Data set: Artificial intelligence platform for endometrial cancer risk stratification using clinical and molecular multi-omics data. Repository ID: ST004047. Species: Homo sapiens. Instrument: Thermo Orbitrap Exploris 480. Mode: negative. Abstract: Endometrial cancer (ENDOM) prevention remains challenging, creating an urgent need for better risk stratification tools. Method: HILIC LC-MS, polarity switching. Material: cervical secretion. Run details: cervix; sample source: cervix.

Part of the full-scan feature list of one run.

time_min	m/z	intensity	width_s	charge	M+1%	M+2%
0.74	333.185	4.6e7	2	-	-	-
0.74	360.196	3.8e7	2	-	-	-
0.74	391.226	3.3e7	3	-	-	-
0.74	224.129	3.7e6	3	-	-	-
0.75	129.056	9.7e8	2	1	7	-
0.75	769.502	6.6e7	3	-	-	-
0.75	314.270	6.5e7	2	1	19	-
0.75	229.039	5.9e7	3	1	7	5
0.75	370.279	5.7e7	2	-	-	-
0.75	771.517	5.5e7	3	-	-	-
0.75	773.533	4.7e7	3	1	44	25
0.75	747.518	4.2e7	5	-	-	-
0.75	194.013	3.9e7	3	1	6	-
0.75	745.502	3.4e7	3	-	-	-
0.75	319.228	2.9e7	4	1	22	-
0.75	312.255	2.6e7	3	1	21	-
0.75	255.088	1.8e7	2	-	-	-
0.75	101.061	1.1e7	2	-	-	-
0.75	386.255	1.1e7	3	-	-	-
0.75	203.013	8.3e6	2	-	-	-
0.75	164.035	7.6e6	2	-	-	-
0.75	309.171	7.5e6	3	-	-	-
0.75	276.091	6.9e6	2	-	-	-
0.75	798.536	5.2e6	4	-	-	-
0.75	218.024	4.3e6	2	-	-	-
0.75	164.072	4.2e6	3	-	-	-
0.75	761.532	3.7e6	4	-	-	-
0.75	808.518	3.3e6	3	-	-	-
0.75	784.518	3.2e6	3	-	-	-
0.76	80.917	2.0e8	5	-	-	-
0.76	248.080	1.9e8	2	2	28	-
0.76	78.919	1.8e8	3	-	-	-
0.76	115.040	1.2e8	3	1	5	-
0.76	157.123	5.7e7	2	-	-	-
0.76	342.247	3.4e7	2	-	-	-
0.76	241.072	3.3e7	4	-	-	-
0.76	243.045	3.1e7	2	-	-	-
0.76	171.139	2.9e7	3	-	-	-
0.76	273.065	2.8e7	3	-	-	-
0.76	330.265	2.3e7	3	1	24	-
0.76	297.244	2.0e7	5	1	19	-
0.76	317.091	1.8e7	2	-	-	-
0.76	299.259	1.8e7	3	1	23	-
0.76	497.167	1.7e7	2	-	-	-
0.76	169.123	1.6e7	3	-	-	-
0.76	295.228	1.1e7	3	-	-	-
0.76	269.212	8.9e6	3	-	-	-
0.76	292.228	8.4e6	3	1	19	-
0.76	236.105	8.2e6	3	-	-	-
0.76	221.155	7.3e6	3	-	-	-
0.76	559.474	6.9e6	2	-	-	-
0.76	185.118	6.6e6	3	-	-	-
0.76	234.064	5.8e6	5	-	-	-
0.76	457.152	5.6e6	3	-	-	-
0.76	310.239	5.5e6	3	1	20	-
0.76	183.139	5.4e6	3	-	-	-
0.76	247.072	4.7e6	3	-	-	-
0.76	293.212	4.5e6	3	-	-	-
0.76	124.007	4.4e6	3	-	-	-
0.76	170.119	4.0e6	7	-	-	-
0.76	200.129	4.0e6	4	-	-	-
0.76	239.165	3.4e6	3	-	-	-
0.77	143.108	4.8e7	3	-	-	-
0.77	342.229	3.1e7	2	1	19	-
0.77	593.479	1.6e7	2	-	-	-
0.77	595.494	1.4e7	2	1	40	-
0.77	557.458	1.4e7	3	-	-	-
0.77	445.332	1.4e7	3	-	-	-
0.77	149.061	1.4e7	2	-	-	-
0.77	328.249	1.3e7	3	-	-	-
0.77	209.155	1.0e7	2	-	-	-
0.77	573.453	9.6e6	3	1	31	-
0.77	165.092	9.4e6	3	-	-	-
0.77	186.114	8.9e6	3	-	-	-
0.77	409.217	8.8e6	2	-	-	-
0.77	464.279	8.5e6	2	-	-	-
0.77	575.468	8.3e6	3	1	38	-
0.77	183.103	8.0e6	2	-	-	-
0.77	447.348	7.8e6	3	-	-	-
0.77	344.244	7.6e6	3	1	31	-
0.77	388.271	7.6e6	5	1	23	-
0.77	311.223	7.5e6	3	-	-	-
0.77	358.224	7.3e6	2	-	-	-
0.77	539.432	6.7e6	2	-	-	-
0.77	591.463	6.7e6	3	-	-	-
0.77	327.181	6.3e6	3	1	19	-
0.77	213.150	6.1e6	3	-	-	-
0.77	517.390	6.0e6	3	-	-	-
0.77	501.395	6.0e6	2	-	-	-
0.77	167.108	5.9e6	3	-	-	-
0.77	473.364	5.7e6	3	-	-	-
0.77	253.145	5.6e6	2	-	-	-
0.77	243.197	5.4e6	3	-	-	-
0.77	519.406	5.3e6	4	-	-	-
0.77	187.134	5.3e6	3	-	-	-
0.77	463.343	4.8e6	2	-	-	-
0.77	449.364	4.7e6	3	-	-	-
0.77	577.484	4.5e6	3	-	-	-
0.77	495.405	4.3e6	2	-	-	-
0.77	521.421	4.3e6	2	-	-	-
0.77	216.124	4.2e6	2	-	-	-
0.77	141.092	4.0e6	2	-	-	-
0.77	365.281	3.8e6	2	-	-	-
0.77	335.223	3.5e6	2	-	-	-
0.77	340.213	3.3e6	3	-	-	-
0.77	490.294	3.2e6	2	-	-	-
0.77	475.380	3.1e6	3	-	-	-
0.77	391.287	3.0e6	3	-	-	-
0.78	816.576	4.7e7	2	1	47	-
0.78	746.513	3.6e7	3	-	-	-
0.78	419.259	3.3e7	3	-	-	-
0.78	742.539	2.8e7	4	1	42	-
0.78	840.576	2.7e7	2	1	44	-
0.78	748.526	2.4e7	4	1	40	-
0.78	842.591	2.2e7	2	1	46	-
0.78	766.539	2.0e7	2	1	46	-
0.78	818.591	2.0e7	2	1	39	-
0.78	844.607	1.7e7	2	1	42	15
0.78	750.544	1.4e7	2	1	45	27
0.78	762.507	1.2e7	4	1	46	-
0.78	768.554	1.2e7	2	1	47	-
0.78	744.553	1.1e7	2	1	36	-
0.78	864.576	1.1e7	2	1	57	-
0.78	738.508	9.5e6	4	1	47	-
0.78	740.523	9.0e6	4	1	39	-
0.78	764.523	8.8e6	4	1	41	-
0.78	770.570	8.2e6	3	1	42	-
0.78	724.527	8.2e6	2	-	-	-
0.78	868.606	8.0e6	2	1	57	-
0.78	790.536	7.7e6	2	1	53	-
0.78	866.591	7.4e6	2	1	42	-
0.78	792.553	4.8e6	2	-	-	-
0.78	714.508	4.4e6	4	-	-	-
0.78	794.571	4.2e6	2	-	-	-
0.78	700.530	3.9e6	2	-	-	-
0.78	776.557	3.8e6	4	-	-	-
0.78	726.546	3.4e6	2	-	-	-
0.78	826.599	3.4e6	2	-	-	-
0.78	297.135	3.2e6	2	-	-	-
0.79	885.549	1.5e7	3	1	52	18
0.79	834.529	1.2e7	3	-	-	-
0.79	810.529	9.0e6	3	1	53	23
0.79	848.565	4.0e6	2	1	43	-
0.79	836.541	3.5e6	2	-	-	-
0.80	89.024	5.4e6	14	-	-	-
0.81	72.993	9.1e6	8	1	4	-
0.81	94.981	6.7e6	22	-	-	-
0.83	141.017	5.2e6	42	-	-	-
0.83	337.236	4.5e6	7	1	19	-
0.85	140.986	1.6e7	7	1	3	5
0.86	78.919	6.8e7	5	-	-	-
0.86	185.013	1.8e7	10	-	-	-
0.86	89.024	6.7e6	7	1	5	-
0.86	225.161	4.6e6	21	1	13	-
0.89	72.993	7.7e6	7	-	-	-
0.89	115.004	3.3e6	5	-	-	-
0.90	129.056	6.1e7	8	-	-	-
0.91	150.023	1.0e7	14	-	-	-
0.91	370.279	6.0e6	4	1	22	-
0.91	769.502	3.4e6	5	1	49	-
0.94	342.247	5.5e6	4	1	25	-
0.94	314.270	3.8e6	5	1	18	-
0.97	115.040	2.5e7	9	1	6	-
0.97	179.997	1.3e7	15	1	5	4
0.97	273.034	9.0e6	4	1	14	4
0.97	101.061	3.6e6	8	-	-	-
0.97	342.229	3.5e6	7	-	-	-
0.98	207.008	1.8e7	15	1	6	5
0.98	149.061	5.9e6	4	1	11	-
0.98	176.014	3.1e6	11	-	-	-
1.03	112.999	2.2e7	9	1	3	-
1.09	422.328	5.2e6	6	1	33	-
1.10	80.965	8.6e6	3	-	-	-
1.15	80.965	1.2e7	11	-	-	-
1.15	79.957	9.5e6	17	-	-	-
1.16	163.018	1.3e8	11	1	5	5
1.16	349.026	6.0e6	9	1	9	-
1.18	136.007	1.1e8	11	1	3	5
1.18	101.024	4.0e6	13	1	6	-
1.19	300.039	2.0e7	14	-	-	-
1.19	117.929	3.3e6	8	1	9	-
1.22	116.929	2.8e7	57	-	-	-
1.22	115.076	1.5e7	18	1	7	-
1.22	111.020	4.6e6	25	-	-	-
1.34	273.034	5.9e6	19	1	14	-
1.44	248.080	6.1e6	30	-	-	-
1.45	183.030	8.2e6	8	1	10	-
1.45	171.103	6.9e6	16	1	11	-
1.45	149.061	5.7e6	21	1	12	-
1.45	419.259	4.1e6	19	1	28	-
1.48	121.029	8.1e7	13	1	7	-
1.50	338.245	1.1e7	30	1	19	4
1.50	170.997	9.4e6	11	1	4	5
1.50	100.934	3.9e6	78	-	-	-
1.50	750.544	3.3e6	13	1	40	-
1.50	165.056	3.2e6	15	-	-	-
1.51	122.976	3.2e7	35	-	-	-
1.51	89.024	1.1e7	47	1	4	-
1.51	101.061	1.0e7	10	1	6	-
1.51	374.222	5.4e6	15	1	20	30
1.51	398.266	5.2e6	35	1	34	8
1.55	94.981	1.5e7	5	-	-	-
1.55	748.527	4.7e6	13	1	42	-
1.56	746.513	1.0e7	11	1	44	-
1.56	124.007	4.1e6	6	-	-	-
1.57	188.072	1.7e7	13	1	13	-
1.57	137.987	7.0e6	25	-	-	-
1.60	79.957	6.5e6	42	-	-	-
1.60	124.007	4.7e6	6	-	-	-
1.60	868.608	3.1e6	13	1	48	-
1.61	206.024	5.1e6	21	1	7	-
1.63	87.009	3.8e7	3	-	-	-
1.63	722.513	7.1e6	12	1	47	-
1.65	422.328	3.7e6	5	1	25	-
1.67	122.976	2.6e7	13	-	-	-
1.69	864.576	4.7e6	13	1	56	-
1.74	87.009	7.0e7	5	1	4	1
1.74	401.241	4.9e6	17	-	-	-
1.74	166.018	3.1e6	20	-	-	-
1.75	426.261	4.9e6	17	1	23	-
1.82	87.009	6.8e7	5	-	-	-
1.83	840.576	7.9e6	16	1	46	-
1.83	766.539	4.7e6	15	1	49	-
1.87	122.976	2.3e7	9	-	-	-
1.92	94.981	4.6e6	7	-	-	-
1.95	141.017	4.2e6	5	-	-	-
1.96	843.595	3.7e6	15	-	-	-
1.96	87.045	3.1e6	7	1	5	-
1.97	844.607	5.3e6	16	1	47	18
2.00	87.009	5.2e7	2	-	-	-
2.00	842.591	7.5e6	15	-	-	-
2.00	768.554	3.8e6	15	1	47	-
2.04	242.176	2.2e7	10	1	14	1
2.05	224.024	4.6e6	28	-	-	-
2.05	94.981	4.1e6	9	-	-	-
2.06	122.976	2.0e7	14	-	-	-
2.08	87.009	3.8e7	11	-	-	-
2.12	121.030	4.2e6	8	-	-	-
2.14	89.024	5.9e6	7	-	-	-
2.14	141.017	5.5e6	10	-	-	-
2.15	818.590	7.6e6	12	-	-	-
2.16	744.553	3.9e6	17	1	40	11
2.17	422.328	4.6e6	12	-	-	-
2.18	819.594	3.1e6	12	-	-	-
2.19	816.576	1.9e7	11	1	48	-
2.19	742.539	1.1e7	14	1	43	-
2.21	141.017	6.2e6	5	1	6	-
2.22	124.991	3.1e6	5	-	-	-
2.23	117.056	5.7e6	5	1	6	-
2.29	122.976	1.4e7	3	-	-	-
2.30	92.928	1.3e7	3	-	-	-
2.30	94.925	8.5e6	3	-	-	-
2.30	792.531	7.2e6	8	1	47	44
2.33	419.259	6.3e6	15	1	22	3
2.33	181.000	4.6e6	42	1	7	6
2.38	92.928	1.7e7	7	-	-	-
2.38	94.925	1.2e7	7	-	-	-
2.38	124.991	9.0e6	24	1	3	5
2.38	108.902	4.4e6	12	-	-	-
2.38	110.899	3.1e6	18	-	-	-
2.55	168.034	7.0e6	11	-	-	-
2.57	92.928	1.2e7	5	-	-	-
2.63	300.040	4.7e7	30	1	9	2
2.63	746.513	6.2e6	10	1	50	-
2.63	750.544	3.9e6	9	-	-	-
2.63	748.527	3.6e6	11	1	49	-
2.63	794.574	3.1e6	7	1	54	-
2.67	94.925	6.9e6	7	-	-	-
2.68	840.531	9.1e6	9	1	50	-
2.68	790.540	6.4e6	8	1	47	-
2.68	844.563	6.1e6	9	1	49	48
2.68	842.542	6.1e6	9	1	47	-
2.68	722.513	5.4e6	10	-	-	-
2.68	124.991	3.3e6	6	-	-	-
2.70	816.531	1.8e7	9	1	48	-
2.70	766.539	1.3e7	9	1	46	-
2.70	122.976	5.1e6	8	-	-	-
2.76	818.545	1.5e7	9	1	47	-
2.76	820.562	1.3e7	9	1	46	40
2.76	768.554	1.0e7	9	1	48	-
2.76	243.062	8.9e6	9	1	12	-
2.76	770.570	8.2e6	9	1	52	19
2.77	279.039	2.3e7	9	1	10	31
2.77	89.024	3.0e6	3	-	-	-
2.79	792.531	3.2e7	7	1	45	47
2.79	742.539	2.6e7	7	1	42	-
2.79	744.553	1.0e7	7	1	43	11
2.79	94.925	5.9e6	3	-	-	-
2.79	796.544	5.3e6	7	1	35	9
2.84	89.024	3.5e6	6	-	-	-
2.92	214.109	6.1e6	3	1	10	-
2.94	135.031	2.2e7	9	1	6	-
2.94	92.928	1.3e7	11	-	-	-
2.94	94.925	8.7e6	8	-	-	-
2.94	89.024	4.4e6	5	-	-	-
2.95	108.902	3.3e6	9	-	-	-
2.96	152.002	1.6e9	3	1	3	5
2.96	166.018	1.1e8	3	1	4	4
2.96	79.957	2.7e7	3	-	-	-
2.96	106.981	2.2e7	4	-	-	-
2.96	196.029	1.2e7	3	1	8	-
2.96	153.002	1.0e7	3	-	-	-
2.96	178.018	5.6e6	3	-	-	-
2.96	98.025	4.3e6	4	-	-	-
2.97	326.994	3.6e7	3	1	8	7
2.97	134.895	1.8e7	11	-	-	-
2.97	305.012	8.4e6	3	-	-	-
2.97	342.968	8.1e6	3	-	-	-
2.97	136.892	5.6e6	11	-	-	-
2.97	80.965	5.6e6	3	-	-	-
2.97	211.958	3.3e6	4	-	-	-
2.97	604.339	3.1e6	3	-	-	-
2.98	209.961	8.6e6	4	-	-	-
2.98	195.008	4.0e6	3	-	-	-
2.99	487.306	1.9e7	7	1	29	35
2.99	236.093	4.0e6	6	1	10	-
2.99	71.014	3.1e6	3	-	-	-
3.00	302.066	6.8e7	7	1	11	33
3.00	220.003	8.3e6	4	-	-	-
3.00	122.976	6.6e6	13	-	-	-
3.00	327.181	6.2e6	24	1	23	-
3.00	119.976	3.2e6	7	-	-	-
3.01	92.928	1.1e7	9	-	-	-
3.01	137.987	3.8e6	5	-	-	-
3.03	192.067	8.8e6	7	1	13	-
3.05	112.052	1.9e7	9	1	5	1
3.05	266.090	3.1e6	9	1	11	-
3.05	119.976	3.0e6	5	-	-	-
3.06	134.047	1.5e7	15	-	-	-
3.07	824.521	3.2e6	5	1	44	45
3.08	165.019	3.6e6	9	-	-	-
3.10	300.039	7.1e7	11	1	9	2
3.17	355.224	3.7e6	11	1	20	-
3.19	116.929	8.0e6	27	-	-	-
3.22	157.037	1.2e7	8	1	5	-
3.24	103.040	3.3e7	10	1	5	1
3.24	528.273	4.4e6	5	1	29	-
3.27	506.289	3.4e6	5	1	29	6
3.28	181.051	5.9e6	9	1	9	-
3.29	181.029	2.9e7	7	1	5	4
3.29	141.017	7.3e6	15	-	-	-
3.29	124.007	4.2e6	7	-	-	-
3.30	89.024	6.3e6	25	-	-	-
3.32	279.233	4.5e6	51	1	21	-
3.32	158.082	3.1e6	9	-	-	-
3.36	255.233	8.2e6	53	-	-	-
3.38	178.051	4.8e6	7	1	11	-
3.40	139.985	4.7e6	7	-	-	-
3.41	885.549	1.7e7	5	1	52	-
3.41	200.129	5.4e6	8	1	12	-
3.42	208.065	1.6e7	7	1	7	5
3.43	182.013	3.9e6	7	1	7	6
3.44	89.024	6.5e6	15	-	-	-
3.47	98.025	1.8e7	55	1	5	-
3.47	141.017	8.8e6	6	1	6	-
3.47	116.929	4.9e6	8	-	-	-
3.50	239.093	7.1e6	11	1	12	-
3.51	141.017	9.2e6	13	-	-	-
3.51	600.390	6.9e6	8	1	40	33
3.52	885.549	3.7e7	5	1	49	-
3.52	283.264	3.0e6	53	-	-	-
3.53	834.528	7.4e6	5	1	62	-
3.53	883.533	4.5e6	6	1	53	-
3.53	881.518	3.4e6	5	1	50	-
3.53	101.024	3.4e6	12	1	7	-
3.53	190.054	3.0e6	6	1	11	6
3.54	810.529	5.1e6	7	1	47	28
3.56	887.560	7.3e6	7	1	39	11
3.56	857.518	7.2e6	7	1	52	-
3.56	508.341	4.3e6	5	1	31	-
3.56	582.378	3.9e6	5	1	32	-
3.57	138.056	5.1e6	7	1	9	-
3.57	116.929	3.1e6	5	-	-	-
3.59	464.315	4.5e6	5	1	26	-
3.59	199.038	3.7e6	7	1	5	34
3.60	223.082	1.1e7	8	1	9	3
3.60	163.061	7.5e6	8	1	8	-
3.60	861.549	5.7e6	5	1	50	22
3.60	859.533	4.7e6	6	1	48	-
3.61	298.070	3.6e7	12	1	12	30
3.61	244.083	2.3e7	11	1	11	2
3.61	262.093	8.0e6	11	1	11	-
3.61	833.518	3.5e6	6	-	-	-
3.63	436.283	5.7e6	5	1	25	4
3.64	508.341	7.6e6	5	1	26	-
3.65	325.089	8.4e6	19	1	13	-
3.65	582.378	6.8e6	5	1	31	6
3.65	506.325	4.2e6	5	1	27	-
3.67	580.362	3.9e6	5	1	33	-
3.69	504.310	3.6e6	5	1	28	-
3.69	578.346	3.3e6	5	1	29	-
3.70	480.310	2.2e7	6	-	-	-
3.70	554.346	1.8e7	5	1	29	6
3.70	89.024	5.9e6	7	-	-	-
3.73	481.313	5.7e6	6	1	18	-
3.74	151.026	4.5e6	7	1	5	2
3.74	478.294	4.4e6	5	1	24	-
3.75	141.017	5.5e6	11	-	-	-
3.83	448.307	5.3e6	8	1	28	5
3.89	89.024	8.3e7	2	1	8	-
